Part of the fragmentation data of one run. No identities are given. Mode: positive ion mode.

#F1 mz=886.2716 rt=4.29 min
    133.0846,999
    177.1101,777
    89.0579,691
    221.1354,522
    265.1625,283
    243.1493,247
    124.0792,246
    87.0427,232
    199.1233,216
    884.7495,152
    168.1033,150
    309.1859,146
    155.0977,143
    175.0941,121
    102.0667,108
    80.0524,105
    883.7594,104
    190.1181,102
    212.1332,101
    146.0926,96
    234.1470,93
    219.1224,87

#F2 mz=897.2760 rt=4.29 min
    133.0844,999
    89.0579,883
    177.1098,616
    221.1378,534
    87.0431,341
    265.1624,207
    199.1228,193
    124.0795,184
    117.0887,164
    146.0907,156
    243.1474,156
    131.0693,120
    168.1047,117
    102.0681,114
    895.0170,110
    485.2866,100
    895.7703,90
    155.0972,87
    353.2087,84
    178.1093,79
    80.0541,74
    895.2679,74

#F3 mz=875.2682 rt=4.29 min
    133.0837,999
    89.0578,857
    177.1084,742
    124.0785,440
    221.1358,375
    243.1482,337
    80.0527,242
    87.0437,225
    102.0648,224
    265.1634,192
    199.1257,186
    353.2097,148
    155.1008,129
    146.0937,119
    309.1815,117
    117.0884,106
    287.1711,99
    441.2661,98
    327.1999,95
    166.0901,92
    329.8655,92
    168.1066,89

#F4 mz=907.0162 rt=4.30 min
    133.0840,999
    89.0581,843
    177.1108,712
    221.1364,511
    907.0188,335
    124.0808,297
    87.0427,281
    243.1506,274
    265.1620,238
    117.0890,210
    190.1195,194
    146.0921,187
    309.1899,155
    199.1241,149
    188.1030,135
    175.0927,134
    219.1177,134
    168.1063,127
    102.0657,124
    155.0994,124
    113.0589,107
    144.0756,105

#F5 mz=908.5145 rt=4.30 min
    133.0839,999
    89.0583,794
    177.1097,487
    908.5073,475
    124.0793,300
    221.1374,268
    199.1228,241
    265.1637,221
    146.0902,167
    117.0875,162
    243.1513,161
    906.7645,161
    87.0422,158
    287.1790,140
    102.0664,132
    131.0703,121
    309.1893,113
    155.0965,102
    212.1308,100
    190.1179,95
    134.0886,93
    331.1988,93

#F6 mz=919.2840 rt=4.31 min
    133.0833,999
    89.0577,708
    177.1090,588
    221.1351,351
    146.0913,245
    243.1464,231
    117.0870,208
    265.1588,189
    87.0405,188
    175.0933,180
    917.7673,177
    199.1218,174
    166.0878,163
    124.0785,155
    102.0657,149
    916.7706,97
    353.2079,91
    161.1149,87
    188.1031,86
    287.1745,86
    917.0298,82
    80.0521,81

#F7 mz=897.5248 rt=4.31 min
    133.0818,999
    89.0575,653
    177.1105,539
    221.1337,424
    265.1595,345
    243.1469,336
    117.0887,317
    124.0789,298
    102.0643,287
    175.0910,208
    87.0421,197
    80.0512,184
    309.1856,177
    353.2080,171
    146.0926,168
    113.0586,147
    199.1233,146
    309.6847,144
    161.1206,140
    131.0675,128
    278.1711,124
    134.0916,113

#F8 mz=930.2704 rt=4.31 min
    133.0833,999
    930.2693,565
    89.0580,482
    177.1097,422
    221.1332,292
    87.0424,209
    117.0892,192
    175.0935,160
    102.0651,145
    199.1254,139
    166.0871,131
    146.0925,115
    928.0445,101
    80.0524,92
    928.2875,87
    124.0792,81
    159.0960,71
    927.5010,68
    926.5239,67
    243.1500,64
    134.0842,63
    196.0810,60

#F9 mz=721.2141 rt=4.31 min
    133.0833,999
    89.0578,966
    177.1095,619
    124.0787,371
    221.1348,269
    87.0426,261
    146.0922,240
    199.1237,233
    155.0983,217
    168.1044,197
    80.0523,163
    102.0655,160
    190.1170,158
    243.1477,156
    210.1125,130
    117.0896,127
    265.1608,90
    131.0701,85
    166.0887,81
    175.0916,73
    113.0570,70
    287.1703,68

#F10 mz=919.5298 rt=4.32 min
    133.0830,999
    89.0577,662
    177.1092,607
    221.1357,332
    87.0415,329
    80.0525,262
    265.1577,243
    199.1203,217
    309.1777,213
    155.0994,146
    219.1106,146
    243.1491,141
    117.0868,138
    397.2309,122
    287.1652,120
    190.1175,109
    917.9983,106
    146.0892,105
    175.0940,105
    917.0267,94
    107.0687,91
    648.3829,90

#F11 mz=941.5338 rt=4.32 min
    133.0827,999
    89.0571,976
    177.1081,664
    357.2705,591
    265.1542,303
    199.1217,294
    221.1290,258
    87.0397,234
    940.0145,224
    166.0857,208
    939.7795,196
    146.0897,160
    243.1463,151
    309.1842,143
    234.1432,138
    175.0923,129
    267.1795,124
    102.0646,122
    358.2728,114
    266.1635,112
    938.7941,111
    938.5183,108

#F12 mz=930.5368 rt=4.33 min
    133.0820,999
    89.0574,897
    177.1076,706
    221.1346,615
    124.0771,337
    87.0420,300
    102.0664,300
    199.1192,244
    928.0356,195
    80.0505,172
    309.1800,172
    929.0165,159
    243.1434,150
    212.1281,142
    117.0856,136
    265.1559,127
    190.1192,125
    155.0950,124
    120.0740,98
    175.0925,96
    287.1703,95
    357.2560,93

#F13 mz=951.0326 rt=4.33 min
    133.0831,999
    89.0575,673
    177.1088,497
    357.2678,384
    87.0411,301
    124.0779,281
    221.1327,206
    117.0881,192
    265.1545,190
    102.0644,182
    358.2698,159
    131.0654,151
    359.2710,137
    80.0513,132
    486.2891,128
    134.0867,117
    949.5323,112
    353.2063,100
    219.1201,97
    178.1095,95
    146.0922,94
    263.1477,90

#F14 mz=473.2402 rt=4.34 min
    357.2672,999
    358.2704,294
    375.2766,227
    89.0550,173
    124.0777,164
    133.0816,149
    177.1053,145
    80.0521,108
    102.0641,78
    155.0943,74
    161.1292,68
    146.0895,62
    189.1555,62
    149.1261,60
    135.1140,57
    195.1302,50
    207.1335,50
    190.1126,49
    275.1976,42
    107.0684,31
    117.0859,31
    219.1159,31

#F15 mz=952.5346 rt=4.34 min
    89.0559,999
    133.0812,787
    221.1333,753
    177.1061,662
    243.1432,440
    951.0178,380
    168.1016,266
    265.1624,264
    146.0910,222
    117.0869,216
    144.0708,206
    309.1772,182
    178.1135,151
    298.1639,151
    353.2080,147
    124.0765,141
    358.2666,137
    357.2678,135
    323.8558,121
    728.8691,109
    212.1281,107
    950.7775,107

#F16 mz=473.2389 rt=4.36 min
    357.2665,999
    358.2687,227
    89.0570,100
    375.2816,91
    133.0831,75
    149.1287,60
    195.1303,56
    275.1920,56
    189.1586,52
    359.2708,49
    147.1092,44
    124.0753,42
    247.1609,39
    121.0969,39
    155.0934,37
    289.2063,35
    102.0654,30
    177.1174,29
    215.1368,28
    217.1831,28
    135.1106,26
    161.1257,26

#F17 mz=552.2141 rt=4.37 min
    89.0568,999
    133.0821,862
    529.1957,806
    177.1069,521
    413.2240,487
    124.0768,480
    146.0901,339
    530.2003,292
    511.1891,281
    102.0637,278
    80.0521,276
    155.0945,269
    431.2358,238
    87.0409,234
    493.1741,227
    395.2148,223
    221.1320,215
    199.1203,194
    168.1030,116
    166.0856,108
    190.1138,88
    414.2249,87

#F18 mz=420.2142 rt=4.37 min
    295.1358,999
    130.0611,246
    296.1393,186
    166.0813,181
    291.1621,168
    280.1115,73
    303.1653,63
    297.1404,62
    222.1082,58
    235.1171,56
    292.1725,55
    236.1152,49
    401.2981,46
    249.1308,42
    304.1620,35
    418.2496,33
    164.0656,32
    233.1009,29
    171.1146,28
    219.0879,28
    205.0846,26
    180.0966,23

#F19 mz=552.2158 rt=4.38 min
    529.2008,999
    133.0826,431
    89.0567,371
    177.1091,308
    413.2245,296
    511.1902,229
    530.2038,229
    146.0907,209
    124.0784,182
    102.0646,176
    395.2181,160
    80.0517,150
    431.2345,132
    155.0967,102
    493.1800,101
    221.1347,96
    531.1987,95
    512.1920,89
    199.1190,81
    87.0407,78
    188.0981,71
    414.2277,67

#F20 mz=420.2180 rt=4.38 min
    295.1383,999
    296.1417,242
    291.1635,227
    166.0819,177
    303.1669,115
    130.0615,94
    180.0969,72
    235.1175,71
    222.1064,64
    280.1134,63
    167.0854,33
    401.2950,31
    164.0643,29
    131.0638,28
    233.1005,26
    418.2485,26
    219.0841,23
    324.1543,22
    402.2968,22
    207.0888,21
    297.1456,21
    292.1602,20

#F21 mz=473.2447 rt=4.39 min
    357.2705,999
    358.2736,274
    375.2797,133
    89.0558,69
    149.1286,66
    175.1446,66
    275.1963,59
    135.1131,47
    201.1605,47
    161.1300,41
    376.2947,38
    102.0690,36
    243.2048,34
    195.1354,33
    80.0530,32
    289.2127,31
    207.1319,30
    339.2407,29
    147.1136,29
    153.0894,28
    177.1641,28
    133.0926,26

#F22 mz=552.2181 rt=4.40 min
    529.2007,999
    133.0834,308
    89.0568,303
    530.2059,268
    413.2271,260
    511.1911,231
    177.1087,209
    493.1867,148
    124.0780,142
    395.2180,132
    146.0902,119
    102.0651,114
    531.2031,107
    431.2397,100
    155.0958,90
    166.0846,82
    80.0536,74
    512.1908,70
    414.2339,64
    221.1343,61
    144.0734,60
    188.1016,55

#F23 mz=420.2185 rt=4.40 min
    295.1368,999
    296.1418,307
    166.0853,221
    291.1670,203
    130.0605,157
    303.1680,100
    418.2515,95
    280.1071,65
    131.0656,57
    180.0993,52
    131.0777,50
    417.1638,49
    124.0774,48
    297.1445,46
    317.1995,34
    192.0772,32
    204.2280,32
    221.1044,30
    222.1595,30
    337.2746,30
    110.0686,29
    173.0533,28

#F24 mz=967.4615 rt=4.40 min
    397.2631,999
    398.2654,241
    967.4697,142
    495.2218,126
    415.2755,87
    870.5129,66
    358.2724,51
    887.5062,50
    357.2726,47
    490.2731,45
    790.5517,32
    491.2905,29
    393.3036,28
    399.2674,28
    462.2697,28
    869.5142,28
    379.2518,28
    496.2423,28
    616.5402,27
    556.8563,27
    133.0798,26
    771.5586,26

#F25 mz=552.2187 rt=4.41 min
    529.2022,999
    413.2262,455
    133.0826,364
    431.2369,318
    511.1928,304
    530.2091,292
    89.0576,280
    177.1079,260
    102.0662,213
    395.2188,173
    493.1830,171
    124.0791,164
    144.0752,134
    414.2277,114
    146.0912,102
    168.1047,95
    531.2042,82
    512.2033,80
    87.0404,78
    494.1849,76
    80.0523,66
    155.0968,62

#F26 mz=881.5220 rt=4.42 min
    373.2671,999
    355.2566,951
    409.2871,591
    356.2614,364
    374.2685,332
    391.2746,184
    410.2927,168
    133.0807,151
    337.2475,147
    89.0584,133
    147.1149,94
    177.1100,94
    392.2758,82
    357.2688,79
    155.0999,70
    783.5662,70
    173.1280,68
    355.2184,66
    411.2934,65
    185.1325,64
    243.1443,61
    146.0916,57

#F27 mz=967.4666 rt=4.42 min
    397.2620,999
    398.2679,229
    967.4677,128
    357.2711,122
    415.2720,112
    495.2356,109
    869.5167,69
    379.2505,48
    870.5103,45
    887.5078,44
    193.1175,42
    771.5430,36
    124.0796,35
    392.3117,34
    397.1208,34
    681.3104,30
    517.2381,30
    261.1805,29
    730.7372,29
    763.4347,28
    496.2273,27
    477.2012,27

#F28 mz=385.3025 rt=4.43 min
    385.3020,999
    367.2952,183
    145.0986,169
    213.1607,137
    349.2867,121
    255.2036,114
    135.1142,98
    161.1274,98
    291.2313,98
    121.0988,93
    149.1306,80
    239.1747,72
    133.0982,70
    159.1150,67
    107.0784,66
    173.1273,64
    227.1770,64
    143.0848,61
    131.0803,54
    201.1550,53
    229.1898,52
    95.0825,44

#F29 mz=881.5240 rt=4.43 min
    373.2647,999
    355.2600,703
    409.2818,450
    410.2880,287
    386.3079,223
    385.3048,213
    403.3134,193
    374.2708,147
    877.6548,138
    878.6320,138
    80.0531,127
    389.2610,127
    391.2870,127
    356.2647,118
    133.0824,114
    442.1826,105
    87.0427,100
    355.2089,98
    353.2123,94
    338.2440,93
    397.2443,93
    199.1463,89

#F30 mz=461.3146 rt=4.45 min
    461.3160,999
    409.2672,54
    458.2980,47
    410.2834,39
    283.1284,36
    423.2108,35
    227.0865,35
    459.2279,35
    137.0589,34
    452.5177,34
    183.1470,32
    295.2328,32
    162.1096,30
    171.0549,30
    427.2957,30
    91.0817,29
    443.7790,29
    344.1813,28
    458.1705,28
    163.1088,27
    210.1107,27
    237.0648,27

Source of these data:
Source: Homo sapiens
Mass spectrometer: impact
This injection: material: feces; time: day 6; extract: ethanol-water (9:1); method: C18 reverse phase, ESI positive, Maxis Impact HD; clinical group: healthy
Title: Malawi Legume Study
Accession: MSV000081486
